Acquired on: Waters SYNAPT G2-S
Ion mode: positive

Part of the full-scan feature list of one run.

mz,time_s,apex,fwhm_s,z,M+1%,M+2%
791.904,464,5.8e4,35,3,119,-
702.355,464,1.7e4,26,1,27,19
797.738,464,1.5e4,21,3,83,-
684.346,464,1.4e4,30,1,23,17
681.061,464,1.2e4,25,-,-,-
660.768,468,1.8e5,23,-,-,-
660.911,468,1.7e5,26,-,-,-
660.625,468,1.4e5,23,-,-,-
679.205,468,1.3e5,26,-,-,-
661.055,468,1.2e5,23,-,-,-
678.919,468,1.1e5,26,-,-,-
679.349,468,1.1e5,26,-,-,-
770.728,468,1.0e5,23,-,-,-
770.561,468,7.8e4,30,3,124,-
578.298,468,7.7e4,34,-,-,-
661.198,468,7.5e4,23,-,-,-
578.424,468,6.9e4,26,-,-,-
771.062,468,6.3e4,23,-,-,-
660.482,468,6.1e4,26,-,-,-
578.173,468,6.0e4,23,2,51,-
661.341,468,5.1e4,30,-,-,-
594.305,468,5.1e4,26,-,-,-
792.405,468,5.0e4,26,-,-,-
578.549,468,4.8e4,26,-,-,-
594.431,468,4.5e4,26,-,-,-
678.776,468,4.4e4,26,-,-,-
594.180,468,3.9e4,26,2,59,-
594.556,468,3.5e4,30,-,-,-
770.393,468,3.4e4,26,-,-,-
679.635,468,3.2e4,26,-,-,-
578.047,468,2.5e4,26,-,-,-
546.788,468,1.9e4,26,-,-,-
658.834,468,1.7e4,23,2,75,-
578.799,468,1.4e4,23,-,-,-
792.738,468,1.4e4,23,-,-,-
642.189,468,1.4e4,23,-,-,-
594.806,468,1.3e4,26,-,-,-
677.346,468,1.3e4,26,-,-,-
593.055,468,1.2e4,16,-,-,-
677.492,468,1.1e4,12,-,-,-
681.206,468,1.1e4,35,-,-,-
565.600,473,3.3e4,16,3,103,-
646.765,477,1.1e4,21,-,-,-
778.129,481,2.4e4,16,-,-,-
778.379,481,1.6e4,26,-,-,-
580.302,486,1.0e4,35,-,-,-
758.966,489,2.1e5,17,-,-,-
758.766,489,1.9e5,17,1,14,-
759.166,489,1.7e5,17,-,-,-
759.366,489,1.0e5,17,-,-,-
758.567,489,8.6e4,25,1,61,-
637.308,489,2.6e4,26,1,30,-
791.372,489,1.6e4,17,-,-,-
793.378,494,1.5e4,17,-,-,-
793.577,494,1.1e4,17,-,-,-
841.436,498,1.7e4,21,3,77,-
688.348,498,1.3e4,33,-,-,-
797.402,510,1.3e4,25,-,-,-
619.336,515,2.1e4,12,-,-,-
687.344,519,1.2e4,25,-,-,-
779.386,528,1.7e4,12,-,-,-
757.405,528,1.3e4,26,-,-,-
673.358,536,1.2e4,26,-,-,-
273.166,536,1.1e4,21,-,-,-
750.597,545,3.7e4,14,-,-,-
750.997,545,1.9e4,17,-,-,-
696.351,575,1.5e4,13,-,-,-
839.400,584,5.2e4,22,1,22,16
799.381,584,4.0e4,18,-,-,-
770.372,584,2.6e4,22,-,-,-
835.404,584,1.7e4,27,1,42,-
730.351,584,1.4e4,36,-,-,-
847.701,584,1.4e4,18,-,-,-
786.384,584,1.2e4,52,-,-,-
801.384,584,1.1e4,38,-,-,-
808.794,588,4.4e4,22,-,-,-
808.894,588,3.8e4,26,-,-,-
808.994,588,3.2e4,22,-,-,-
808.642,588,2.9e4,22,-,-,-
756.126,588,2.9e4,18,-,-,-
832.398,588,2.7e4,22,-,-,-
699.751,588,2.2e4,27,-,-,-
766.877,588,2.1e4,27,-,-,-
783.370,588,2.1e4,31,-,-,-
766.751,588,2.0e4,18,-,-,-
767.001,588,2.0e4,22,-,-,-
770.229,588,1.7e4,22,-,-,-
804.001,588,1.5e4,18,-,-,-
766.627,588,1.5e4,22,-,-,-
737.356,588,1.2e4,27,-,-,-
793.640,588,1.1e4,18,-,-,-
840.303,588,1.1e4,40,-,-,-
803.188,588,1.1e4,36,-,-,-
726.357,588,1.0e4,22,-,-,-
809.046,593,1.7e4,22,-,-,-
769.511,597,2.5e4,26,-,-,-
763.550,597,1.3e4,26,-,-,-
746.379,601,1.6e5,13,-,-,-
746.463,601,1.5e5,13,-,-,-
746.296,601,1.4e5,13,-,-,-
